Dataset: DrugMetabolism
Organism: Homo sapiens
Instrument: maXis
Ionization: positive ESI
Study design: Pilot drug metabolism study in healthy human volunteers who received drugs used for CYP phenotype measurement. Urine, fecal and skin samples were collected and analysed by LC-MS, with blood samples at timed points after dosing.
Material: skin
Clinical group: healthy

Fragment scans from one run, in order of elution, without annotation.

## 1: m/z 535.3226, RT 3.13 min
**+++ above 25% of base peak** 89.055 124.079 133.083 155.097 177.111 199.124
**++ 5-25%** 80.049 146.091 533.272 535.317

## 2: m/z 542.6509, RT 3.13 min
**+++ above 25% of base peak** 89.056 124.078 133.083 144.076 155.099 166.089 177.111 188.102 221.138 540.959

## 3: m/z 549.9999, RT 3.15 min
**+++ above 25% of base peak** 80.050 89.055 102.063 124.077 133.083 155.096 168.108 177.112 199.124 221.138

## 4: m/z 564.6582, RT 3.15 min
**+++ above 25% of base peak** 89.055 124.079 133.083 155.097 177.111
**++ 5-25%** 102.064 146.092 199.125 243.151 337.105

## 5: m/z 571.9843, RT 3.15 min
**+++ above 25% of base peak** 89.055 133.083 166.088 177.113 188.101 210.115 232.129 569.978 570.317 571.982

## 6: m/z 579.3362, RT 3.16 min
**+++ above 25% of base peak** 89.056 133.083 155.097 177.112
**++ 5-25%** 87.039 102.063 124.079 146.092 221.134 577.315

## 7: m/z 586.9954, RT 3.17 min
**+++ above 25% of base peak** 89.055 133.084 166.089 177.112 221.137 586.993
**++ 5-25%** 124.078 188.101 584.657 585.337

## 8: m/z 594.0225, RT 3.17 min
**+++ above 25% of base peak** 89.055 124.077 133.083 155.097 177.110 199.125 221.136
**++ 5-25%** 87.039 102.065 243.151

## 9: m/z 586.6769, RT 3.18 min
**+++ above 25% of base peak** 89.055 124.077 133.084 144.078 166.089 177.105 188.101 221.138 583.301 584.661

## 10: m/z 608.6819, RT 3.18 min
**+++ above 25% of base peak** 89.055 133.083 155.098 177.111 199.124 221.139
**++ 5-25%** 102.065 124.078 166.087 210.116

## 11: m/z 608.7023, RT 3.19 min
**+++ above 25% of base peak** 89.055 133.083 155.098 177.111 199.121 221.140
**++ 5-25%** 124.077 166.088 243.153 265.164

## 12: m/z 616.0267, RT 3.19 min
**+++ above 25% of base peak** 89.056 124.077 133.083 144.075 166.088 177.109 188.102 232.124 613.999 614.341

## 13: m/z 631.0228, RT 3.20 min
**+++ above 25% of base peak** 89.055 133.083 146.091 166.090 177.109 188.102 221.135 628.674 629.346 631.018

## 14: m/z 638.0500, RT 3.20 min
**+++ above 25% of base peak** 89.056 124.078 133.083 155.098 177.111 199.126 221.137
**++ 5-25%** 166.087 635.327 636.375

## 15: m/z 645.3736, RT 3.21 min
**+++ above 25% of base peak** 89.057 133.083 166.088 177.112 210.118 221.135 232.128 643.347 643.696
**++ 5-25%** 351.221

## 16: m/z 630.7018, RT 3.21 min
**+++ above 25% of base peak** 87.042 89.057 124.079 133.083 166.090 177.111 276.149 351.217 627.329 629.023

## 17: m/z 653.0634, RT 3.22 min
**+++ above 25% of base peak** 89.055 133.084 177.108 210.116 221.140 337.109 651.323 651.368
**++ 5-25%** 199.124 651.436

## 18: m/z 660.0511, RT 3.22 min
**+++ above 25% of base peak** 89.056 133.085 144.073 146.090 166.090 177.114 254.140 335.187 349.155 351.220

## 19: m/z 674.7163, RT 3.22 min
**+++ above 25% of base peak** 133.084 177.109 232.129 351.216 427.194 672.688 673.056 674.720
**++ 5-25%** 166.088 405.201

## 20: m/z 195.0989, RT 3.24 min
**+++ above 25% of base peak** 195.098
**++ 5-25%** 99.075 125.960 133.088 144.034 149.128 153.067 162.068 172.054 183.058

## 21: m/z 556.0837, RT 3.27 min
**+++ above 25% of base peak** 89.056 133.084 177.111 553.294 553.335 554.305
**++ 5-25%** 80.046 146.092 243.148 554.250

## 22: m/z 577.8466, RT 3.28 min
**+++ above 25% of base peak** 89.055 102.064 124.076 133.085 177.114 335.184 365.135 575.268 575.317 576.325

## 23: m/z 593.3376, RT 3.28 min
**+++ above 25% of base peak** 591.304 593.332
**++ 5-25%** 89.056 133.079 181.118 232.131 254.146 335.090 351.171 590.316

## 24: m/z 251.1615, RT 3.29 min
**+++ above 25% of base peak** 251.160
**++ 5-25%** 123.075 153.089 207.106 235.173
**+ below 5%** 159.111 176.090 211.093 233.115 233.153

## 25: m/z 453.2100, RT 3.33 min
**+++ above 25% of base peak** 451.266 453.210
**++ 5-25%** 165.087 209.077 335.181 393.224 450.254 451.318
**+ below 5%** 336.177 433.202

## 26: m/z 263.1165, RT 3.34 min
**+++ above 25% of base peak** 261.108 263.114
**++ 5-25%** 141.056 159.115 191.063 200.098 220.146 221.156 223.070 243.067

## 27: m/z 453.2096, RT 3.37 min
**+++ above 25% of base peak** 451.266 453.210
**++ 5-25%** 309.164 335.183
**+ below 5%** 235.085 293.142 393.221 433.224 435.271 450.254

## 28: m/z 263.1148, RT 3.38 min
**+++ above 25% of base peak** 261.110 263.116
**+ below 5%** 99.073 105.029 105.063 159.104 202.075 205.090 209.141 234.095

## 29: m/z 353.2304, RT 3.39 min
**+++ above 25% of base peak** 353.230
**++ 5-25%** 155.109 209.115 351.183 351.210
**+ below 5%** 139.075 163.073 189.126 293.166 314.071

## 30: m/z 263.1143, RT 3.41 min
**+++ above 25% of base peak** 261.109
**++ 5-25%** 263.114
**+ below 5%** 125.092 179.067 187.059 219.128 250.091 261.056 261.070

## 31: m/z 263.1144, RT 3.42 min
**+++ above 25% of base peak** 261.110 263.115
**+ below 5%** 105.031

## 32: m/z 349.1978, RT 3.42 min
**+++ above 25% of base peak** 349.199
**+ below 5%** 100.075 176.029 199.035 199.136 251.092 255.145 258.101 293.209 347.177

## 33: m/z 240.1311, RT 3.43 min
**+++ above 25% of base peak** 163.074
**++ 5-25%** 105.030 117.088 164.076

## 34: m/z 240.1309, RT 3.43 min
**+++ above 25% of base peak** 163.074
**++ 5-25%** 105.030 117.088 164.077

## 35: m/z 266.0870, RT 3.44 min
**+++ above 25% of base peak** 105.030 209.025 212.986 230.992 253.015
**++ 5-25%** 127.108 163.066 235.004 249.141 251.028

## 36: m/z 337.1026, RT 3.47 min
**+++ above 25% of base peak** 335.182 337.105
**++ 5-25%** 153.098 167.105 179.106 190.082 227.084 273.111 311.057 321.172

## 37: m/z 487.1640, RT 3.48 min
**+++ above 25% of base peak** 227.126 228.133 243.033 245.139 261.046 413.127 469.156 471.259 487.164
**++ 5-25%** 301.173

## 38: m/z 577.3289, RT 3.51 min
**+++ above 25% of base peak** 575.321 577.333
**++ 5-25%** 143.107 261.108 279.158 331.115 335.176 337.102 365.137 417.204

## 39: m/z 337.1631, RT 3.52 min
**+++ above 25% of base peak** 211.092 335.151 335.184 335.223 337.162
**++ 5-25%** 149.055 161.130 219.093 235.129 305.189

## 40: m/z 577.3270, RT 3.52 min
**+++ above 25% of base peak** 337.104 575.281 575.319 577.331
**++ 5-25%** 227.131 261.112 335.183 338.110 419.235 435.236

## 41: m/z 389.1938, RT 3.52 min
**+++ above 25% of base peak** 389.195
**++ 5-25%** 163.070 387.178
**+ below 5%** 84.088 97.057 139.079 195.143 309.207 381.215 387.062

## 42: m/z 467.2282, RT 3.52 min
**+++ above 25% of base peak** 465.244 465.276
**++ 5-25%** 221.091 227.125 266.151 293.174 294.203 449.260 464.230 464.290

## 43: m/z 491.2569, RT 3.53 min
**+++ above 25% of base peak** 227.127 267.157 283.154 471.258 489.209 489.253 491.261
**++ 5-25%** 245.135 261.109 453.259

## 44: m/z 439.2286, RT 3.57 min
**+++ above 25% of base peak** 437.214 437.251 439.226
**++ 5-25%** 119.082 125.093 259.133 403.195 436.232 436.280 437.172

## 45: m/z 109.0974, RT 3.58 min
**+++ above 25% of base peak** 109.099
**++ 5-25%** 86.998 96.003 98.010 99.947 104.012 107.081

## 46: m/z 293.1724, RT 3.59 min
**+++ above 25% of base peak** 123.039 219.174 293.174
**++ 5-25%** 135.117 177.093 225.096 235.131 269.111 271.102 277.222

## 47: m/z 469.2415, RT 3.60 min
**+++ above 25% of base peak** 467.259 469.240
**++ 5-25%** 151.110 153.089 221.157 227.128 351.209 466.242 466.278 467.304

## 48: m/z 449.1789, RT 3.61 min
**+++ above 25% of base peak** 133.063 227.124 241.142 245.138 429.248 447.237 449.178
**++ 5-25%** 259.155 411.239 447.273

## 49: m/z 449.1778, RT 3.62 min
**+++ above 25% of base peak** 449.179
**++ 5-25%** 227.124 241.149 245.137 411.246 429.245 447.234 447.268
**+ below 5%** 133.063 333.100

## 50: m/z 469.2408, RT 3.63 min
**+++ above 25% of base peak** 467.258 469.240
**++ 5-25%** 133.096 171.101 209.116 227.127 266.142 273.146 296.100 435.219

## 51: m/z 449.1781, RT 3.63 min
**+++ above 25% of base peak** 449.180
**++ 5-25%** 447.234 447.267
**+ below 5%** 85.060 139.109 227.123 245.139 259.155 351.217 429.249

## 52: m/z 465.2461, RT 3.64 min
**+++ above 25% of base peak** 463.232 463.262 465.247
**++ 5-25%** 123.037 175.104 291.126 449.217
**+ below 5%** 213.111 281.177 403.191

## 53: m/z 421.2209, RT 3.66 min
**+++ above 25% of base peak** 233.113 419.243 421.223
**++ 5-25%** 193.071 211.095 266.106 289.179 314.183 404.290 419.283

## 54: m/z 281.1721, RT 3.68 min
**+++ above 25% of base peak** 281.174
**++ 5-25%** 97.097 139.074 155.109 165.050 171.024 223.136 234.153 235.199 251.090

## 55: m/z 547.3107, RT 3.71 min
**+++ above 25% of base peak** 213.111 227.128 231.125 337.104 373.220 401.215 511.288 529.305 545.271 545.331

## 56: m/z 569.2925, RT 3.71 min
**+++ above 25% of base peak** 569.293
**++ 5-25%** 167.104 213.112 395.200 413.212 555.271 566.339 566.377 567.244 567.309

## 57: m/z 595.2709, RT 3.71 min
**+++ above 25% of base peak** 593.324 595.272
**++ 5-25%** 167.101 325.200 361.164 378.200 379.208 412.274 577.325 592.318

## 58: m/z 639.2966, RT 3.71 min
**+++ above 25% of base peak** 637.385 639.301
**++ 5-25%** 187.108 209.118 227.124 431.210 451.182 636.331 636.365 637.319

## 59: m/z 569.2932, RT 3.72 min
**+++ above 25% of base peak** 569.291
**++ 5-25%** 566.304 566.372 567.321
**+ below 5%** 133.100 252.130 353.201 381.186 551.277 567.373

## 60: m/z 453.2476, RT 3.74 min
**+++ above 25% of base peak** 451.267 453.247
**++ 5-25%** 451.234
**+ below 5%** 81.064 183.098 194.124 265.141 399.258 433.258 450.273

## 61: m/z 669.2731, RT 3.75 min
**+++ above 25% of base peak** 669.274
**++ 5-25%** 609.252 610.252 666.368 667.323 667.363
**+ below 5%** 337.097 353.095 354.102 549.232

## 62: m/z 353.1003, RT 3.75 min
**+++ above 25% of base peak** 351.214 353.099
**++ 5-25%** 99.041 139.054 191.111 271.207 277.090 293.176 312.131 351.183

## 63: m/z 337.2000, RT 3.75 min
**+++ above 25% of base peak** 335.185 335.217 337.201
**++ 5-25%** 97.098 158.076 223.094 243.059 273.123 292.054 309.064

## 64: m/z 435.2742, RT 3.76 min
**+++ above 25% of base peak** 435.273
**++ 5-25%** 227.126 245.135 415.253 433.230 433.258
**+ below 5%** 157.101 171.109 221.110 231.126

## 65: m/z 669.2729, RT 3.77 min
**+++ above 25% of base peak** 669.275
**++ 5-25%** 274.275 433.215 550.229 609.256 610.255 667.340
**+ below 5%** 342.665 666.313 666.431

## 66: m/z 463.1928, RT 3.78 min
**+++ above 25% of base peak** 463.193
**++ 5-25%** 347.109 461.245 461.287
**+ below 5%** 137.096 155.103 307.164 348.111 365.276 444.314

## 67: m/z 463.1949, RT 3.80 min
**+++ above 25% of base peak** 463.195
**++ 5-25%** 461.218
**+ below 5%** 155.107 222.121 265.140 287.170 347.108 351.183 460.230 460.330

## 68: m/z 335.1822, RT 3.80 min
**+++ above 25% of base peak** 333.206 335.184
**++ 5-25%** 125.094 236.087 279.233 279.284 291.196 315.189 317.164 333.167

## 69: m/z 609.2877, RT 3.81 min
**+++ above 25% of base peak** 609.288
**++ 5-25%** 607.339
**+ below 5%** 365.138 423.208 435.207 489.210 539.295 591.354 606.323 606.376

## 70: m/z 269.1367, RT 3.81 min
**+++ above 25% of base peak** 269.133
**++ 5-25%** 81.062 83.082 96.085 143.068 178.057 233.190 251.199 253.188 267.158

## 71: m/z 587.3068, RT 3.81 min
**+++ above 25% of base peak** 213.114 227.126 245.139 383.211 569.294 570.305 584.310 585.321
**++ 5-25%** 399.207 413.217

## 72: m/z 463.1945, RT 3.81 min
**+++ above 25% of base peak** 461.253 463.192
**++ 5-25%** 280.266 321.165 460.335
**+ below 5%** 99.041 129.089 183.100 261.145 303.158

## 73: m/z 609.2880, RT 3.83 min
**+++ above 25% of base peak** 609.288
**++ 5-25%** 539.290 549.234 606.287 607.307 607.342 607.378
**+ below 5%** 155.073 335.177 595.309

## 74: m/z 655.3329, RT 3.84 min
**+++ above 25% of base peak** 655.331
**++ 5-25%** 337.114 338.244 367.177 441.870 593.333 599.310 652.363 653.316 653.358

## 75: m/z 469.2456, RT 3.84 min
**+++ above 25% of base peak** 467.259 469.240
**++ 5-25%** 135.071 165.085 207.139 337.194 349.156 355.178 431.234 437.283

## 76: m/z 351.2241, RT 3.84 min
**+++ above 25% of base peak** 349.162 349.199
**++ 5-25%** 163.059 174.140 217.140 257.047 332.198 332.677 335.187 349.250

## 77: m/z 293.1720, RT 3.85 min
**+++ above 25% of base peak** 293.172
**++ 5-25%** 105.067 123.037 149.136 155.123 166.091 195.097 222.117 291.122 291.198

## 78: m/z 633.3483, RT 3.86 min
**+++ above 25% of base peak** 227.129 316.284 397.225 415.237 445.245 595.305 595.349 615.346 630.295 631.341

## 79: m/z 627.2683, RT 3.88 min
**+++ above 25% of base peak** 439.165 624.039 625.320 627.268
**++ 5-25%** 125.091 227.127 261.108 311.181 625.042 625.245

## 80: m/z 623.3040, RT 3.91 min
**+++ above 25% of base peak** 623.303
**++ 5-25%** 477.987 540.004 558.017
**+ below 5%** 331.952 393.974 437.209 455.987 475.993 621.399

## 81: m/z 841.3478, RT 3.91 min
**+++ above 25% of base peak** 841.345
**++ 5-25%** 367.208 470.291 575.781 601.269 781.329 837.473 838.462 839.342 839.432

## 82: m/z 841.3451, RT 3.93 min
**+++ above 25% of base peak** 841.344
**++ 5-25%** 721.305 781.332
**+ below 5%** 339.194 661.280 722.309 782.330 838.489 839.453 839.489

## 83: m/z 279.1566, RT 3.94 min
**+++ above 25% of base peak** 279.157
**++ 5-25%** 231.935 277.177
**+ below 5%** 123.098 163.151 165.126 189.132 231.086 238.988 245.188

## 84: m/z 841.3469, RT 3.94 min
**+++ above 25% of base peak** 841.345
**++ 5-25%** 661.289 721.304 781.322
**+ below 5%** 339.197 379.111 399.236 782.344 838.455 839.437

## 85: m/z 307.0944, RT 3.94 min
**+++ above 25% of base peak** 307.096
**++ 5-25%** 125.091 223.109 227.061 245.066 263.081 305.161
**+ below 5%** 155.119 156.960 229.148

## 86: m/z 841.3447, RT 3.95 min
**+++ above 25% of base peak** 781.322 841.344
**++ 5-25%** 721.307
**+ below 5%** 205.081 661.277 782.328 783.319 837.412 839.325 839.453

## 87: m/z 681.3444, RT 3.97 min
**+++ above 25% of base peak** 681.344
**++ 5-25%** 184.071 337.107 493.245 647.309 677.389 678.385 679.351 679.390 679.458

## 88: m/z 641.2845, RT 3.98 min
**+++ above 25% of base peak** 641.285
**++ 5-25%** 227.128 245.072 453.186 454.182 471.194 638.324 639.332
**+ below 5%** 227.060 263.078

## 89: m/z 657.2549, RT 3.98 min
**+++ above 25% of base peak** 227.126 469.153 470.155 657.260
**++ 5-25%** 245.141 261.042 413.125 471.263 487.166 655.334

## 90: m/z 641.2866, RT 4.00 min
**+++ above 25% of base peak** 227.127 453.176 639.343 641.281
**++ 5-25%** 454.187 623.345 637.349 638.324 638.390 639.385

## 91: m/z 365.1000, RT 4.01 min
**+++ above 25% of base peak** 180.988 363.176 365.099
**++ 5-25%** 198.999 225.094 237.051 311.127 329.231 347.182 363.223

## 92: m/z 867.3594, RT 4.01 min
**+++ above 25% of base peak** 867.363
**++ 5-25%** 193.117 437.203 451.243 521.265 627.277 707.210 747.315 807.336 865.487

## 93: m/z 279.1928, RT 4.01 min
**+++ above 25% of base peak** 279.193
**++ 5-25%** 105.070 109.098 135.079 143.093 163.113 181.128 209.157 261.226 277.204

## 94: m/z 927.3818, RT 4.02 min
**+++ above 25% of base peak** 927.381
**++ 5-25%** 867.361 868.371
**+ below 5%** 247.149 627.277 687.303 807.345 808.344 923.458 925.495

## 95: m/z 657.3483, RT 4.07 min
**+++ above 25% of base peak** 227.127 335.223 397.218 415.231 469.252 639.315 655.311 657.345
**++ 5-25%** 451.235 654.348

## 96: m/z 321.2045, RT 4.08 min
**+++ above 25% of base peak** 319.185 321.204
**++ 5-25%** 85.058 125.095 161.042 176.086 256.051 282.854 295.165 305.221

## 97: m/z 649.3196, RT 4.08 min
**+++ above 25% of base peak** 335.221 649.321
**++ 5-25%** 336.224 337.105 337.237 647.338 647.374
**+ below 5%** 227.126 475.234 646.392

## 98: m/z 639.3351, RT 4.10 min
**+++ above 25% of base peak** 639.333
**++ 5-25%** 321.108 397.235 451.235 486.219 635.436 636.356 636.455 637.320 637.364

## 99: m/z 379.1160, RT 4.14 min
**+++ above 25% of base peak** 377.229 379.117
**++ 5-25%** 195.129 207.137 243.112 292.125 333.155 345.149 363.249 368.196

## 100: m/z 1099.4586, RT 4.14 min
**+++ above 25% of base peak** 1099.457
**++ 5-25%** 979.406 1039.435 1041.426
**+ below 5%** 221.122 799.361 859.364 1040.444 1097.525 1097.577
